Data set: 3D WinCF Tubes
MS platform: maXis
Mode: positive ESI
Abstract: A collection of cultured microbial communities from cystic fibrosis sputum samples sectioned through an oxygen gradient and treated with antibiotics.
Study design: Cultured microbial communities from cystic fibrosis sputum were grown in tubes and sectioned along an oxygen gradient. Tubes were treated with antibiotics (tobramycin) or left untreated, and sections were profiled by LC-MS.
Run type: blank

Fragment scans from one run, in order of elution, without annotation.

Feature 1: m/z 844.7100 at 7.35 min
{"mz": [146.053, 158.017, 168.044, 174.985, 184.071, 369.138, 389.293, 527.317, 620.951, 659.597, 661.608, 662.607, 725.552, 782.605],
 "int": [13, 11, 12, 14, 100, 13, 11, 11, 11, 14, 27, 11, 17, 12]}

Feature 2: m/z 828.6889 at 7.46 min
{"mz": [47.975, 109.096, 124.871, 168.042, 184.070, 185.075, 234.992, 266.287, 542.705, 646.606, 689.638, 773.520, 810.586, 813.702],
 "int": [8, 8, 8, 10, 100, 11, 8, 9, 8, 8, 15, 8, 8, 8]}

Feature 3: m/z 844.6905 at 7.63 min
{"mz": [113.121, 124.998, 184.070, 184.098, 185.075, 204.088, 207.991, 352.290, 582.556, 659.593, 661.611, 662.621, 663.687, 724.564],
 "int": [14, 14, 100, 12, 14, 23, 11, 11, 11, 12, 16, 15, 13, 11]}

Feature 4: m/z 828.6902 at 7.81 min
{"mz": [183.059, 184.071, 341.932, 344.926, 525.187, 552.511, 575.515, 645.576, 670.644, 687.627, 689.641, 691.670, 811.677, 826.487],
 "int": [15, 100, 14, 13, 14, 15, 14, 13, 13, 14, 14, 14, 21, 13]}

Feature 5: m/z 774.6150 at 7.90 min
{"mz": [86.090, 104.103, 144.066, 184.071, 185.072, 274.972, 328.333, 358.917, 392.283, 494.380, 599.490, 633.578, 634.593, 772.548],
 "int": [7, 7, 8, 100, 21, 7, 7, 7, 8, 7, 8, 11, 9, 11]}

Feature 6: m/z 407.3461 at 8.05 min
{"mz": [97.058, 119.997, 134.994, 155.139, 184.070, 193.049, 216.976, 220.182, 225.100, 262.254, 264.266, 265.268, 313.203, 331.239],
 "int": [14, 13, 14, 15, 100, 13, 14, 13, 12, 12, 59, 13, 14, 12]}

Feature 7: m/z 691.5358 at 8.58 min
{"mz": [97.097, 142.019, 163.913, 184.070, 186.078, 340.319, 368.836, 547.467, 548.497, 549.486, 550.514, 551.517, 552.530, 553.535],
 "int": [8, 7, 8, 100, 7, 7, 7, 8, 9, 18, 35, 29, 18, 7]}

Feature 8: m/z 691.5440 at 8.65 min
{"mz": [104.113, 123.116, 184.070, 185.073, 341.292, 547.479, 548.502, 549.488, 550.521, 551.517, 551.590, 552.529, 553.531, 672.559],
 "int": [9, 11, 100, 13, 9, 10, 7, 21, 43, 25, 10, 32, 11, 7]}

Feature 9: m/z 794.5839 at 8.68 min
{"mz": [125.127, 146.979, 184.070, 314.284, 603.529, 605.549, 606.553, 651.540, 653.539, 654.546, 736.547, 738.467, 776.392, 790.519],
 "int": [13, 17, 100, 12, 16, 33, 25, 17, 17, 12, 17, 15, 12, 12]}

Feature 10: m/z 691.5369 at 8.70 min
{"mz": [109.100, 184.070, 239.233, 284.254, 327.232, 547.469, 548.487, 549.485, 549.557, 550.521, 551.517, 552.527, 553.496, 553.537],
 "int": [9, 100, 10, 9, 8, 21, 17, 16, 9, 93, 38, 34, 12, 10]}

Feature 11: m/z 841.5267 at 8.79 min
{"mz": [104.103, 184.071, 185.073, 577.526, 578.517, 656.586, 723.493, 757.582, 780.598, 782.570, 783.565, 784.588, 838.624, 839.646],
 "int": [9, 100, 13, 14, 12, 9, 9, 9, 21, 25, 9, 11, 10, 10]}

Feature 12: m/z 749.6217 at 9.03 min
{"mz": [51.976, 109.098, 111.069, 125.127, 184.071, 185.074, 204.087, 265.251, 570.517, 604.541, 605.549, 606.550, 694.519, 746.598],
 "int": [3, 5, 3, 4, 100, 9, 4, 5, 4, 5, 22, 16, 4, 4]}

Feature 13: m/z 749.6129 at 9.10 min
{"mz": [184.071, 185.075, 265.260, 339.284, 577.528, 603.535, 604.535, 605.547, 605.603, 606.548, 607.562, 746.575, 747.589, 749.614],
 "int": [100, 6, 7, 6, 8, 6, 15, 53, 10, 26, 14, 17, 9, 8]}

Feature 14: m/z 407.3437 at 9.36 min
{"mz": [82.060, 86.090, 108.085, 110.112, 119.047, 124.084, 184.013, 184.071, 185.076, 217.949, 228.075, 250.120, 262.255, 264.267],
 "int": [11, 11, 12, 11, 10, 10, 10, 100, 11, 9, 11, 11, 12, 39]}

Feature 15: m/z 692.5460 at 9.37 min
{"mz": [184.071, 197.100, 239.236, 247.164, 282.275, 282.335, 323.321, 413.775, 445.337, 549.490, 550.518, 551.508, 552.546, 553.538],
 "int": [100, 14, 20, 15, 16, 15, 14, 16, 16, 33, 36, 55, 18, 22]}

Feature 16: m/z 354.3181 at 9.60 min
{"mz": [95.080, 96.071, 98.981, 104.099, 124.994, 131.080, 148.085, 184.071, 185.073, 202.076, 256.259, 264.269, 265.271, 352.294],
 "int": [14, 12, 27, 11, 41, 11, 14, 100, 22, 13, 17, 55, 54, 12]}

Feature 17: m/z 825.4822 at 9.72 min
{"mz": [136.829, 184.072, 245.227, 257.154, 264.266, 303.993, 305.980, 345.381, 397.260, 477.320, 707.541, 764.570, 766.579, 825.485],
 "int": [11, 100, 11, 10, 11, 11, 71, 11, 11, 12, 11, 20, 11, 21]}

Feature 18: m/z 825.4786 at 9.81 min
{"mz": [86.089, 104.099, 184.069, 207.998, 264.269, 305.980, 306.987, 383.249, 425.412, 630.620, 648.624, 762.586, 766.572, 825.489],
 "int": [15, 9, 100, 12, 16, 42, 11, 9, 9, 17, 13, 9, 10, 18]}

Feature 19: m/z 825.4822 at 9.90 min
{"mz": [146.979, 184.071, 185.073, 185.089, 264.268, 284.993, 305.979, 306.979, 367.307, 630.622, 687.607, 764.602, 810.657, 825.480],
 "int": [20, 100, 20, 12, 31, 14, 66, 22, 13, 14, 14, 25, 14, 21]}

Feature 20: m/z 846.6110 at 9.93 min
{"mz": [146.976, 184.070, 185.072, 264.269, 297.098, 589.519, 660.589, 662.616, 722.469, 780.547, 808.016, 843.648, 843.703, 846.618],
 "int": [14, 100, 13, 15, 11, 12, 11, 12, 17, 29, 16, 13, 12, 21]}

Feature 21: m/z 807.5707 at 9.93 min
{"mz": [99.078, 146.975, 184.071, 285.007, 745.473, 748.486, 749.515, 750.508, 769.479, 782.572, 803.674, 804.681, 805.578, 807.568],
 "int": [14, 19, 100, 13, 12, 15, 27, 32, 18, 14, 13, 15, 12, 34]}

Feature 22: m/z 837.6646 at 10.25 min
{"mz": [86.094, 87.039, 101.066, 184.069, 279.118, 297.127, 429.085, 595.378, 722.470, 778.614, 780.558, 781.545, 782.556, 837.670],
 "int": [21, 26, 18, 100, 18, 20, 19, 18, 25, 25, 28, 20, 51, 92]}

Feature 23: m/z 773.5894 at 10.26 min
{"mz": [111.997, 151.144, 184.072, 184.107, 185.075, 195.002, 341.300, 357.210, 629.543, 630.544, 631.580, 771.601, 771.683, 773.594],
 "int": [7, 7, 100, 7, 12, 11, 7, 7, 8, 12, 11, 9, 7, 11]}

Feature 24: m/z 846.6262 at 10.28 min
{"mz": [184.071, 231.165, 243.183, 252.123, 299.109, 305.144, 348.147, 617.509, 721.485, 722.499, 780.547, 781.561, 782.566, 846.619],
 "int": [100, 16, 20, 17, 18, 16, 21, 20, 19, 17, 21, 16, 22, 25]}

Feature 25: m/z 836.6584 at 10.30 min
{"mz": [101.067, 125.000, 184.072, 189.073, 264.267, 355.068, 359.024, 359.061, 654.598, 721.458, 778.598, 780.556, 834.600, 836.655],
 "int": [14, 11, 100, 12, 15, 17, 11, 11, 11, 10, 13, 18, 10, 91]}

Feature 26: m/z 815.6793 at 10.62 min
{"mz": [184.071, 185.074, 207.995, 264.266, 265.271, 604.602, 605.593, 616.603, 617.606, 618.620, 634.616, 635.628, 796.673, 812.601],
 "int": [100, 16, 10, 51, 15, 16, 11, 36, 20, 12, 12, 12, 15, 17]}

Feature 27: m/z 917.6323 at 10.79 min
{"mz": [184.088, 242.848, 254.861, 311.110, 425.183, 426.189, 490.274, 613.470, 747.521, 811.646, 857.626, 912.634, 915.660, 917.631],
 "int": [11, 12, 14, 22, 25, 15, 11, 12, 12, 14, 14, 13, 29, 100]}

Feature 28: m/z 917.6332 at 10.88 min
{"mz": [221.151, 226.953, 305.157, 333.087, 351.103, 547.281, 604.375, 615.460, 662.586, 780.558, 783.563, 914.668, 914.747, 917.633],
 "int": [12, 11, 12, 11, 25, 11, 11, 11, 15, 18, 15, 17, 12, 100]}

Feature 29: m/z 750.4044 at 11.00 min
{"mz": [164.001, 184.069, 235.062, 252.135, 253.068, 383.194, 408.314, 605.556, 611.516, 709.379, 710.385, 711.379, 712.383, 750.403],
 "int": [24, 28, 25, 19, 33, 22, 21, 21, 25, 100, 65, 83, 44, 18]}

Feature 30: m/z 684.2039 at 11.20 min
{"mz": [167.051, 221.082, 239.092, 299.057, 341.016, 342.016, 355.070, 356.074, 357.066, 359.028, 360.029, 429.089, 430.091, 431.090],
 "int": [26, 32, 53, 21, 32, 25, 34, 23, 22, 100, 33, 58, 30, 22]}
